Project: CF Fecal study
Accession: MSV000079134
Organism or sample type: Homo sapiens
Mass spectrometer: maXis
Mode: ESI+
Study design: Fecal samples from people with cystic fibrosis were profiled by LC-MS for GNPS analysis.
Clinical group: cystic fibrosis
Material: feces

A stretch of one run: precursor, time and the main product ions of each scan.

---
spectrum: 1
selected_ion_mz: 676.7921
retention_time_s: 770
Mz: [99.0332,133.0724,145.0350,146.0477,149.0794,150.0830,177.0920,200.9315,221.0934,249.0851,293.1079,317.6669,455.7133,456.2177,495.2165,513.3380,514.3404,557.3597,663.3822,670.8817,671.3882,671.8818]
RelativeIntensity: [18,30,17,11,100,12,11,14,21,24,38,14,34,17,22,61,16,33,19,56,32,17]

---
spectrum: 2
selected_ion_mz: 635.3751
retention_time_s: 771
Mz: [102.0562,113.0467,133.0713,146.0492,149.0809,177.0918,221.0941,221.1131,249.0854,293.1083,327.1896,411.6949,412.1960,493.7300,513.3386,514.3428,557.3594,558.3578,626.8633,627.3654,627.8687,635.3767]
RelativeIntensity: [7,11,40,9,46,17,6,10,26,23,12,18,7,9,16,9,12,8,38,36,10,100]

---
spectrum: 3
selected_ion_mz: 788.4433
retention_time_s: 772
Mz: [131.0558,133.0712,145.0332,149.0805,155.0820,163.0947,177.0938,219.1013,221.1140,247.0686,249.0860,250.0921,263.1232,279.0951,279.1840,293.1057,513.3380,514.3369,557.3603,558.3646,780.9295,788.4446]
RelativeIntensity: [10,28,7,26,6,7,19,9,7,5,19,6,5,6,5,24,15,10,25,6,5,100]

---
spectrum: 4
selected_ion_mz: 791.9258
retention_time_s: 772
Mz: [99.0340,133.0723,145.0335,149.0799,165.0743,166.0704,175.0779,177.0932,199.0993,219.0996,249.0868,293.1065,294.1085,513.3383,557.3622,558.3660,781.4166,788.4415,788.9453,789.4520,789.9526,791.9282]
RelativeIntensity: [9,18,8,31,7,7,11,28,11,15,20,26,9,18,24,11,8,52,67,100,67,21]

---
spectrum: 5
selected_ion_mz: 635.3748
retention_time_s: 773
Mz: [102.0552,133.0716,146.0467,149.0793,150.0819,155.0821,163.0940,177.0917,221.0951,249.0850,293.1067,411.6953,412.1949,493.7286,513.3348,557.3619,626.8602,627.3649,627.8658,628.3629,629.3475,635.3734]
RelativeIntensity: [11,39,9,58,10,16,9,21,12,31,29,25,11,9,25,9,51,31,18,9,13,100]

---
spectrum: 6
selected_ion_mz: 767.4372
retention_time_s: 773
Mz: [99.0312,113.0477,131.0542,133.0714,149.0797,155.0817,165.0708,175.0802,177.0937,219.1001,226.9260,233.0803,247.0697,249.0837,293.1049,499.3226,513.3381,514.3444,557.3605,758.9302,759.4235,767.4348]
RelativeIntensity: [6,5,5,18,32,6,5,11,19,7,6,6,8,11,26,4,18,6,17,5,5,100]

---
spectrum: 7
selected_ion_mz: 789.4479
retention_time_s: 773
Mz: [99.0326,117.0781,124.0668,131.0565,133.0715,145.0335,149.0796,150.0830,155.0816,177.0928,184.0563,247.0710,249.0824,293.1068,294.1166,439.3493,513.3361,514.3465,557.3566,558.3640,780.9331,789.4496]
RelativeIntensity: [10,10,10,9,29,9,37,9,10,22,11,14,22,19,9,8,22,11,22,8,10,100]

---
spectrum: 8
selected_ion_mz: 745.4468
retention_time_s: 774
Mz: [99.0370,131.0590,133.0746,145.0356,149.0835,150.0875,155.0869,165.0734,175.0847,177.0969,200.9353,219.1043,221.1205,247.0760,249.0920,293.1133,513.3484,514.3535,557.3748,558.3760,736.9346,745.4447]
RelativeIntensity: [8,15,32,8,57,10,9,8,8,24,13,18,8,10,27,21,18,8,21,10,9,100]

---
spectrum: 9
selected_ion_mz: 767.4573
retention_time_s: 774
Mz: [124.0681,133.0757,149.0829,150.0879,155.0868,163.0965,175.0804,177.0957,219.1040,221.1209,226.9318,249.0897,263.1103,293.1135,353.1920,513.3519,514.3539,557.3732,558.3797,758.9582,759.4415,767.4569]
RelativeIntensity: [8,29,30,6,8,7,8,29,8,15,8,17,8,25,7,24,8,24,17,8,7,100]

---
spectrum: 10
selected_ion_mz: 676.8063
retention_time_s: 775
Mz: [113.0496,133.0758,145.0380,149.0841,177.0990,200.9347,221.1180,249.0916,293.1145,317.6744,404.8809,439.1661,455.7271,456.2284,472.8690,495.2232,513.3531,557.3765,663.3969,664.4023,670.8997,671.3951]
RelativeIntensity: [21,40,21,85,55,39,23,31,36,30,23,21,59,44,22,57,100,59,35,36,88,44]

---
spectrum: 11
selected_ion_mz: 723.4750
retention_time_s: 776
Mz: [99.0411,113.0568,124.0766,133.0821,149.0924,150.0956,152.0703,155.0935,163.1061,175.0925,177.1080,219.1172,249.1044,250.1076,293.1310,513.3784,514.3842,557.4036,558.4081,685.4219,715.4651,723.4739]
RelativeIntensity: [8,8,5,38,38,8,5,7,8,7,19,9,29,5,20,18,5,20,9,8,8,100]

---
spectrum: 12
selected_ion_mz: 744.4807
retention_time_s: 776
Mz: [99.0402,131.0657,133.0816,149.0928,150.0953,163.1084,175.0897,177.1070,200.9465,219.1157,221.1311,249.1052,293.1293,294.1368,336.9185,513.3781,514.3826,540.8704,557.4030,558.4000,736.9732,744.4804]
RelativeIntensity: [8,7,26,34,9,11,9,25,23,13,8,23,23,5,6,10,6,5,24,8,8,100]

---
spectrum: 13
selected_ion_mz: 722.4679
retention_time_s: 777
Mz: [124.0773,131.0668,133.0815,149.0918,150.0949,163.1086,165.0853,175.0928,177.1061,178.1081,219.1187,233.0969,249.1058,293.1299,513.3751,514.3792,557.4044,558.4113,713.9605,714.9692,715.4561,722.4679]
RelativeIntensity: [10,13,30,71,8,7,15,12,18,8,8,7,26,39,16,7,32,7,10,11,8,100]

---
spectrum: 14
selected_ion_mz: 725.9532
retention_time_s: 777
Mz: [133.0818,149.0917,165.0863,177.1059,219.1139,247.0896,249.1063,293.1287,294.1291,513.3779,514.3870,557.4092,558.4116,685.4065,686.4127,715.9709,717.9423,722.4659,722.9670,723.4709,723.9747,725.9483]
RelativeIntensity: [17,29,8,16,13,7,18,19,7,19,8,15,8,19,7,7,7,64,43,100,64,25]

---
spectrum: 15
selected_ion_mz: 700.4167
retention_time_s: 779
Mz: [99.0361,131.0578,133.0746,145.0347,146.0523,149.0836,155.0827,163.0977,175.0793,177.0951,189.1114,219.1049,226.9338,247.0772,249.0902,250.0958,293.1155,430.8875,513.3533,557.3699,692.9081,700.4174]
RelativeIntensity: [7,9,30,7,9,57,10,6,8,12,9,11,15,10,20,7,33,6,19,14,9,100]

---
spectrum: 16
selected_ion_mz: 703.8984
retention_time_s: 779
Mz: [99.0351,133.0747,145.0368,149.0831,163.0988,165.0742,175.0780,177.0949,219.1049,226.9306,249.0906,293.1164,430.8828,513.3522,557.3729,692.9055,693.4158,700.4132,700.9166,701.4222,701.9252,703.8969]
RelativeIntensity: [18,41,13,33,14,10,12,19,11,16,20,36,13,21,19,21,11,55,75,100,91,40]

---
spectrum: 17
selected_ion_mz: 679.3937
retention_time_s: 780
Mz: [99.0296,124.0651,131.0565,133.0715,146.0464,149.0790,177.0927,200.9302,249.0847,293.1062,336.8929,472.8485,513.3336,540.8251,551.2642,552.2646,557.3571,607.3235,663.3804,670.8839,671.3721,679.3924]
RelativeIntensity: [12,12,15,38,14,55,35,42,27,30,14,19,17,16,15,11,11,15,24,14,14,100]

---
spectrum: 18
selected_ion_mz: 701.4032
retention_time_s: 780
Mz: [131.0548,133.0726,145.0326,149.0797,150.0834,175.0782,177.0932,189.0611,219.1020,221.1027,226.9277,247.0703,249.0847,293.1076,294.1104,430.8692,477.7147,513.3364,557.3627,692.8914,693.3979,701.4036]
RelativeIntensity: [8,25,10,31,7,12,20,10,11,12,16,16,28,27,8,11,8,17,20,16,9,100]

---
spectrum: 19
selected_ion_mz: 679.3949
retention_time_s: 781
Mz: [102.0572,113.0474,131.0570,133.0705,149.0814,155.0831,175.0781,177.0913,200.9313,249.0878,293.1060,404.8712,472.8558,495.2122,513.3411,551.2643,557.3585,607.3221,663.3835,664.3824,670.8768,679.3962]
RelativeIntensity: [18,12,16,25,50,13,14,25,34,31,40,13,18,21,20,18,21,13,35,18,17,100]

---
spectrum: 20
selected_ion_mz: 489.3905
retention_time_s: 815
Mz: [165.0904,207.1013,208.1021,317.2379,471.3789,489.3927]
RelativeIntensity: [4,13,4,5,3,100]

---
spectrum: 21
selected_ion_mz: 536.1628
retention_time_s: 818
Mz: [147.0646,149.0430,223.0651,239.0906,265.0250,281.0497,282.0486,299.0597,300.0634,301.0558,342.0073,344.9724,359.0221,415.0341,416.0329,503.1077,504.1073,505.1053,519.1331,520.1373,521.1244,536.1619]
RelativeIntensity: [16,40,14,11,12,63,14,100,29,14,11,30,24,25,19,55,38,22,18,31,12,19]

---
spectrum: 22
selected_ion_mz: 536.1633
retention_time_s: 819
Mz: [147.0639,149.0439,221.0813,225.0405,281.0498,282.0504,283.0436,299.0603,300.0603,301.0572,326.9623,344.9761,359.0247,415.0327,416.0352,503.1049,504.1062,505.1040,519.1379,520.1390,521.1353,536.1638]
RelativeIntensity: [35,38,11,16,97,30,20,100,29,18,14,13,10,25,8,68,24,20,27,16,13,28]

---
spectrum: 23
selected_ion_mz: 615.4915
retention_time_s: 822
Mz: [133.1003,264.2365,265.2454,281.2429,282.2481,295.2620,296.2679,321.2389,613.4623,615.4913]
RelativeIntensity: [5,5,6,4,6,6,5,15,10,100]

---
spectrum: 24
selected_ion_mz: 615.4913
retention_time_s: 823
Mz: [109.0992,245.2228,247.2306,263.2355,264.2439,281.2395,294.2387,295.2603,296.2619,297.2693,298.2772,321.2363,322.2404,577.5076,613.4815,615.4902]
RelativeIntensity: [5,6,3,6,4,4,2,4,9,5,2,11,3,3,2,100]

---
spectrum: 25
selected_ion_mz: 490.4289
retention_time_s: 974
Mz: [111.1157,135.0804,137.0959,147.0815,149.0971,153.0909,165.0919,166.0943,195.1015,207.1030,208.1046,431.3909,473.4023,474.4060,475.4079]
RelativeIntensity: [3,3,3,7,5,5,50,9,4,100,10,3,98,30,7]

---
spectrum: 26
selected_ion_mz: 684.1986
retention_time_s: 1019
Mz: [147.0639,149.0444,207.0298,221.0824,225.0407,239.0939,266.9955,281.0486,285.0062,299.0616,341.0165,342.0172,355.0670,357.0627,359.0273,360.0260,361.0257,400.9852,429.0833,430.0863,431.0854,684.1999]
RelativeIntensity: [19,29,19,42,39,36,21,13,22,13,43,12,37,18,65,13,14,16,45,26,14,100]
